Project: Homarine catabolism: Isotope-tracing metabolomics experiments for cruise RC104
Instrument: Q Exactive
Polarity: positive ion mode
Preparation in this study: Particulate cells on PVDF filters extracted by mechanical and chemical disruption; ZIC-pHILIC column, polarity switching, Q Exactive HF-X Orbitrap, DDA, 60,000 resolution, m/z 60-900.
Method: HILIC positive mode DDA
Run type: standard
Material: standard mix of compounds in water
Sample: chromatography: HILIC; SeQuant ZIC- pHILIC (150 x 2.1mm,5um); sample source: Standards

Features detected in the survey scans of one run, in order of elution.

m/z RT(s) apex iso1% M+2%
238.988 606 3.1e4 - -
250.165 606 1.2e4 - -
255.962 606 1.1e4 - -
135.102 606 1.0e4 - -
434.930 606 8.1e3 - -
84.058 608 2.4e4 - -
140.997 608 1.9e4 - -
237.001 608 1.8e4 - -
261.946 608 1.6e4 - -
207.073 609 2.8e4 - -
438.997 609 1.8e4 - -
262.207 609 1.3e4 - -
184.057 609 1.2e4 - -
122.970 609 1.2e4 - -
304.993 609 1.1e4 - -
119.040 609 9.9e3 - -
167.061 609 7.6e3 - -
263.229 610 3.4e4 - -
179.997 610 3.1e4 - -
161.580 610 2.8e4 - -
162.647 610 2.8e4 - -
143.154 610 1.7e4 - -
142.048 610 1.6e4 - -
289.176 610 1.1e4 - -
197.972 610 1.0e4 - -
170.129 610 8.5e3 - -
140.004 611 3.3e4 - -
284.098 611 2.1e4 - -
245.969 611 2.0e4 - -
215.146 611 1.6e4 - -
130.933 611 1.3e4 - -
412.948 611 1.3e4 - -
142.123 611 1.1e4 - -
109.076 611 1.1e4 - -
111.056 611 1.1e4 - -
142.002 611 1.1e4 - -
94.053 611 1.0e4 - -
158.154 611 1.0e4 - -
164.034 611 7.8e3 - -
103.039 613 3.6e4 - -
239.985 613 3.4e4 - -
207.106 613 2.7e4 - -
103.051 613 2.1e4 - -
289.958 613 1.4e4 - -
60.082 613 1.4e4 - -
306.080 613 1.3e4 - -
134.118 613 1.3e4 - -
414.980 613 1.2e4 - -
183.033 613 1.1e4 - -
501.913 613 1.1e4 - -
359.138 613 1.0e4 - -
374.962 613 9.2e3 - -
243.084 614 3.0e4 - -
267.976 614 2.8e4 - -
254.999 614 1.8e4 - -
115.964 614 1.4e4 - -
226.107 614 1.4e4 - -
115.059 614 1.3e4 - -
214.981 614 1.2e4 - -
203.055 614 1.0e4 - -
253.961 614 9.4e3 - -
244.118 615 1.9e4 - -
262.050 615 1.8e4 - -
222.047 615 1.8e4 - -
171.065 615 1.7e4 - -
223.097 615 1.5e4 - -
190.956 615 1.5e4 - -
195.088 615 1.4e4 - -
99.056 615 1.3e4 - -
272.143 615 1.2e4 - -
226.180 615 8.2e3 - -
145.662 616 3.6e4 - -
124.004 616 3.4e4 - -
279.155 616 2.9e4 - -
221.102 616 2.9e4 - -
259.008 616 1.7e4 - -
179.054 616 1.6e4 - -
418.952 616 1.5e4 - -
125.071 616 1.2e4 - -
182.165 616 1.1e4 - -
101.079 616 9.7e3 - -
93.022 616 7.7e3 - -
167.049 617 3.3e4 - -
161.096 617 2.5e4 - -
138.027 617 1.9e4 - -
280.038 617 1.8e4 - -
95.546 617 1.3e4 - -
213.094 617 1.2e4 - -
368.017 619 2.0e4 - -
296.015 619 1.7e4 - -
274.274 619 1.5e4 - -
146.081 619 1.5e4 - -
221.013 619 1.4e4 - -
294.154 619 1.0e4 - -
224.037 619 1.0e4 - -
313.143 619 9.7e3 - -
242.020 620 1.5e4 - -
126.128 620 1.0e4 - -
390.940 620 9.8e3 - -
437.997 621 3.0e4 - -
262.040 621 2.5e4 - -
263.074 621 2.4e4 - -
263.230 621 2.0e4 - -
303.959 621 2.0e4 - -
352.259 621 1.5e4 - -
453.974 621 1.5e4 - -
118.035 621 1.3e4 - -
98.985 621 9.2e3 - -
243.207 621 9.0e3 - -
279.051 622 2.2e4 - -
137.980 622 2.0e4 - -
396.395 622 1.7e4 - -
115.557 622 1.4e4 - -
187.144 622 1.3e4 - -
303.017 622 1.2e4 - -
166.073 622 9.1e3 - -
270.148 624 2.0e4 - -
166.980 624 1.8e4 - -
123.112 624 1.7e4 - -
279.159 624 1.5e4 - -
175.123 624 1.4e4 - -
255.962 624 9.2e3 - -
165.058 625 2.4e4 - -
270.076 625 1.9e4 - -
74.024 625 1.4e4 - -
167.053 625 1.3e4 - -
245.027 625 1.3e4 - -
112.088 625 1.2e4 - -
75.027 625 8.1e3 - -
153.993 625 7.7e3 - -
188.035 626 2.3e4 - -
228.015 626 2.3e4 - -
201.039 626 2.3e4 - -
287.040 626 1.3e4 - -
197.972 626 9.5e3 - -
213.094 626 9.1e3 - -
226.104 626 8.7e3 - -
407.111 627 2.4e4 - -
168.025 627 1.4e4 - -
285.200 627 1.0e4 - -
307.956 629 1.3e4 - -
149.081 629 1.2e4 - -
256.263 630 1.2e4 - -
398.968 630 1.0e4 - -
229.104 631 3.5e4 - -
215.089 631 1.5e4 - -
196.975 631 8.6e3 - -
224.987 631 7.4e3 - -
386.126 632 2.0e4 - -
306.118 632 1.9e4 - -
88.022 632 1.4e4 - -
289.176 632 9.4e3 - -
334.149 634 3.5e4 - -
164.177 634 1.1e4 - -
203.956 634 1.1e4 - -
418.952 634 1.0e4 - -
470.106 634 8.5e3 - -
179.162 634 8.4e3 - -
99.092 635 1.1e4 - -
100.040 635 1.0e4 - -
293.124 635 1.0e4 - -
412.947 635 8.9e3 - -
72.085 635 8.5e3 - -
337.108 637 1.3e4 - -
438.998 637 1.1e4 - -
464.103 637 1.1e4 - -
166.123 638 2.5e4 - -
194.089 638 2.2e4 - -
117.066 638 2.1e4 - -
215.089 638 1.4e4 - -
340.107 638 1.2e4 - -
240.142 638 1.1e4 - -
142.002 638 1.1e4 - -
228.056 638 1.0e4 - -
234.077 638 9.3e3 - -
159.030 638 7.6e3 - -
195.094 639 2.2e4 - -
89.072 639 1.3e4 - -
286.212 639 1.3e4 - -
82.053 639 1.2e4 - -
135.102 639 7.6e3 - -
123.066 639 7.5e3 - -
184.032 639 7.4e3 - -
122.969 640 2.0e4 - -
349.073 640 1.9e4 - -
161.967 640 1.9e4 - -
184.181 640 1.6e4 - -
289.014 640 1.5e4 - -
129.102 640 1.2e4 - -
103.087 640 1.1e4 - -
520.355 640 1.1e4 - -
109.076 640 1.0e4 - -
249.034 640 1.0e4 - -
163.956 640 9.3e3 - -
272.143 640 8.5e3 - -
139.028 640 8.2e3 - -
99.041 640 8.1e3 - -
348.039 642 2.3e4 - -
220.129 642 2.2e4 - -
112.088 642 1.1e4 - -
